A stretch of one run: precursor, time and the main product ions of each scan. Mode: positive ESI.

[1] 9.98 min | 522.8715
m/z	Abund
333.187	1000
377.217	872
289.164	811
177.112	539
421.239	480
413.284	450
385.255	413
419.224	410
371.233	331
334.188	310
375.198	280

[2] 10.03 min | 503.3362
m/z	Abund
503.335	1000
501.374	155
377.212	123
333.184	103
421.248	60
419.223	60
334.192	54
457.314	49
422.236	44
399.267	42
289.159	37

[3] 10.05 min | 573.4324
m/z	Abund
573.433	1000
333.184	19
377.223	11
102.069	10
175.102	10

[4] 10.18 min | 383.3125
m/z	Abund
383.312	1000
214.252	25

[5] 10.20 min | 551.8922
m/z	Abund
377.217	1000
177.111	571
333.188	551
133.086	414
421.244	314
289.158	307
378.219	274
432.269	225
487.324	222
471.323	209
399.264	202
290.161	200
375.188	198
413.292	198

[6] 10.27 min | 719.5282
m/z	Abund
719.526	1000

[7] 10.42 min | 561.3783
m/z	Abund
561.377	1000
559.417	170
377.209	150
333.185	60
413.294	51
133.088	47
544.473	44
157.100	41

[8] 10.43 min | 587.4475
m/z	Abund
587.448	1000
583.884	60
584.391	34
375.195	30
584.903	27

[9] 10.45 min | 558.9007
m/z	Abund
557.398	1000
377.212	355
333.189	299
226.216	270
421.232	191
399.272	176
177.115	173
419.226	172
302.166	143
334.193	131
427.301	121
117.089	118
463.253	114
471.328	108

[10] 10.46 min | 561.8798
m/z	Abund
561.878	1000
559.417	172
333.192	163
117.090	119
377.215	102
133.086	99
289.160	82
421.232	80
463.261	78

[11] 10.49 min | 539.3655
m/z	Abund
539.364	1000
377.209	124
133.086	99
421.240	81
199.093	79
333.188	78
117.093	74
177.110	64
376.200	54
179.122	48
375.190	45

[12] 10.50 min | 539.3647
m/z	Abund
539.363	1000
377.212	127
333.186	94
413.281	49
133.088	44
378.212	42
419.223	38
421.241	38

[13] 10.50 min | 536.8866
m/z	Abund
289.164	1000
377.216	883
133.087	729
313.197	512
333.183	512
457.316	474
177.112	450
421.235	429
463.261	412
419.225	385
290.168	364

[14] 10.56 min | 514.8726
m/z	Abund
377.215	1000
421.234	491
419.223	372
333.186	366
289.163	354
399.265	321
334.193	311
413.286	277

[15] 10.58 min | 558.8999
m/z	Abund
333.188	1000
377.211	830
177.112	546
375.198	452
421.239	376
419.230	368
172.107	357
420.223	349
133.086	339
413.283	316
385.254	308
221.135	300
442.320	290
194.119	283
150.090	273
378.216	257
155.180	244
299.285	236

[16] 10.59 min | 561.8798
m/z	Abund
561.877	1000
559.416	120
333.188	111
377.211	106
289.163	103
133.087	79
144.074	79
457.305	65
334.185	57
375.203	56
177.108	49

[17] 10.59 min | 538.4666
m/z	Abund
333.191	1000
175.129	572
334.190	387
183.056	355
133.086	344
377.215	338
421.236	309

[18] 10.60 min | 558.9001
m/z	Abund
333.185	1000
377.214	967
421.240	667
419.223	578
289.162	407
443.292	333
221.132	300
515.354	294
290.167	287
375.195	265
378.226	256
441.318	215

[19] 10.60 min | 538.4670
m/z	Abund
133.086	1000
421.241	652
172.106	627
197.227	522
117.092	514
377.214	507
333.184	492
289.167	478
177.112	406
329.307	384
419.234	348
134.091	333
183.209	318

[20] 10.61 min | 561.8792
m/z	Abund
561.879	1000
333.189	120
377.211	120
421.243	107
559.407	105
133.089	71

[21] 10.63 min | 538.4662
m/z	Abund
377.213	1000
333.186	661
421.242	372
197.225	365
329.304	354
419.220	283
133.084	258
443.298	258
177.113	250
271.258	247
166.091	241
175.134	235
378.219	193
457.337	182
289.158	180
413.281	177
144.075	175
427.304	170

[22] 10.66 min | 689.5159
m/z	Abund
689.514	1000
687.507	39
686.955	33

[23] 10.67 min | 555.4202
m/z	Abund
555.421	1000
554.381	45

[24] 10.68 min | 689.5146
m/z	Abund
689.515	1000
686.480	24
687.499	23

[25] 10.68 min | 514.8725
m/z	Abund
512.396	1000
377.214	603
413.292	312
421.238	260
289.162	250
511.394	238
333.186	235
378.218	181
443.283	174
457.314	174
144.078	166
455.327	148

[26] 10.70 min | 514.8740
m/z	Abund
512.397	1000
333.189	486
377.211	427
289.161	422
421.240	335
511.397	251
144.075	222
177.111	178
463.254	177
429.283	173
471.328	155
443.296	126
385.254	120

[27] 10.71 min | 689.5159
m/z	Abund
689.516	1000
686.475	31
133.085	22
687.497	20

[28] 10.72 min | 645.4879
m/z	Abund
645.489	1000
643.468	51

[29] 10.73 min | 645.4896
m/z	Abund
645.491	1000
642.445	26

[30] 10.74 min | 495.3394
m/z	Abund
495.337	1000
333.184	174
377.214	132
211.243	76

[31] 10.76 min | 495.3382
m/z	Abund
495.337	1000
377.217	115
285.276	109
133.087	101
333.189	73
117.091	71
485.342	66

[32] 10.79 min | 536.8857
m/z	Abund
377.217	1000
333.189	752
421.235	683
161.116	493
177.110	471
378.219	455
419.228	363
133.086	325
515.357	280
455.335	265
529.357	255
399.264	242
117.091	235
441.322	224
289.159	220
165.099	214

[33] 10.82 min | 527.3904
m/z	Abund
527.390	1000
524.860	120
524.359	107
377.215	79
333.189	40
421.249	38

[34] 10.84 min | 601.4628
m/z	Abund
601.465	1000
133.087	54
599.448	45

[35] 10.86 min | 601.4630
m/z	Abund
601.464	1000
598.902	63
598.391	28
599.396	28
377.210	21
133.088	12
333.189	12

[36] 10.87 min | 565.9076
m/z	Abund
311.293	1000
312.296	192
177.112	63
333.188	56
377.212	42
144.074	41
419.224	26

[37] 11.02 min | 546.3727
m/z	Abund
546.371	1000
333.190	112
377.212	95
544.431	75
543.422	68
289.159	60
455.337	51
485.333	46
375.197	44

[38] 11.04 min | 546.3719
m/z	Abund
546.372	1000
377.213	156
333.189	104
421.241	93
544.421	62
378.215	53
543.419	47
471.326	42
413.281	38

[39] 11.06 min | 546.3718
m/z	Abund
546.372	1000
333.185	113
377.214	94
375.198	73
421.235	67
543.418	57
544.419	55
419.229	51
117.093	48
515.353	46

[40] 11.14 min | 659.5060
m/z	Abund
659.506	1000
177.112	21

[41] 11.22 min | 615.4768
m/z	Abund
615.476	1000
613.416	54
613.914	47
612.918	46

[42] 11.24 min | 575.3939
m/z	Abund
575.394	1000
377.214	94
421.234	81
289.169	65
485.337	65
333.187	57
175.129	46
378.212	45

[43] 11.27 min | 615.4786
m/z	Abund
615.480	1000
612.409	29
612.918	28
613.421	17
613.911	11

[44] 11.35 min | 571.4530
m/z	Abund
571.453	1000
568.885	185
569.390	155
568.387	83

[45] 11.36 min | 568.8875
m/z	Abund
568.886	1000
421.240	257
377.221	175
289.155	158

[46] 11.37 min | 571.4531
m/z	Abund
571.452	1000
568.891	47
569.386	38
568.387	30

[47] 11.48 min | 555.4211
m/z	Abund
555.420	1000
377.211	37
553.378	37

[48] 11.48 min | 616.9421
m/z	Abund
377.208	1000
177.110	864
421.234	804
133.085	696
333.185	493
441.324	423
471.337	423
117.093	402
463.246	384
161.116	371
385.357	371

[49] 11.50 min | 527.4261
m/z	Abund
527.425	1000

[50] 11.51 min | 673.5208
m/z	Abund
673.522	1000
670.944	40

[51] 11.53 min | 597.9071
m/z	Abund
597.907	1000
333.184	211
377.210	174
421.238	156
133.087	114
499.350	109
527.381	101
457.304	95

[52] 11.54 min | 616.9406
m/z	Abund
615.477	1000
616.480	410

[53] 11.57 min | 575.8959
m/z	Abund
575.895	1000
573.455	116
377.212	103
333.185	99
421.239	77
572.452	72
413.290	58
161.118	54
289.159	53
513.375	48
427.303	40
499.347	40
500.357	40
455.327	39
420.231	36
543.379	36
378.211	35
471.330	35

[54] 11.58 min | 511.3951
m/z	Abund
511.395	1000
333.188	49

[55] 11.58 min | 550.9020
m/z	Abund
377.215	1000
333.187	983
421.240	980
289.159	704
133.085	628
471.331	413
177.113	405
378.223	391
165.101	385
441.309	335
499.360	335
485.337	321
334.190	299

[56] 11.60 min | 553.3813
m/z	Abund
553.380	1000
377.215	120
333.190	90
421.245	86
143.087	81
289.161	64
165.102	61
133.086	59
465.266	47
471.333	45
529.371	43
378.217	42
441.311	38
488.336	38

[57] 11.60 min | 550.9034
m/z	Abund
377.215	1000
421.238	956
333.185	549
471.328	331
419.226	264
485.337	264
133.088	257
465.265	255
469.357	255
515.348	244
513.385	237
422.239	235
499.356	233
483.370	214
289.166	203
177.112	200
529.370	200
441.315	198

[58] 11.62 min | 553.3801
m/z	Abund
553.379	1000
333.188	145
377.217	122
375.195	74
485.349	65
421.235	63
419.232	58
457.304	55
471.328	53
465.271	43
442.310	42
527.392	42
334.190	39

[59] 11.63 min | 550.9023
m/z	Abund
377.212	1000
421.237	976
333.189	515
133.085	507
413.281	379
419.228	375
289.161	350
334.192	338
187.111	316
515.352	309
527.390	297
441.303	295
458.320	283
543.381	278
177.110	263
443.294	256

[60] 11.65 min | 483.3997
m/z	Abund
483.399	1000
483.334	27

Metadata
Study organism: Homo sapiens
Mass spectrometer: maXis
Material: child mattress dust
Health: no asthma
Dataset: Mattress Dust
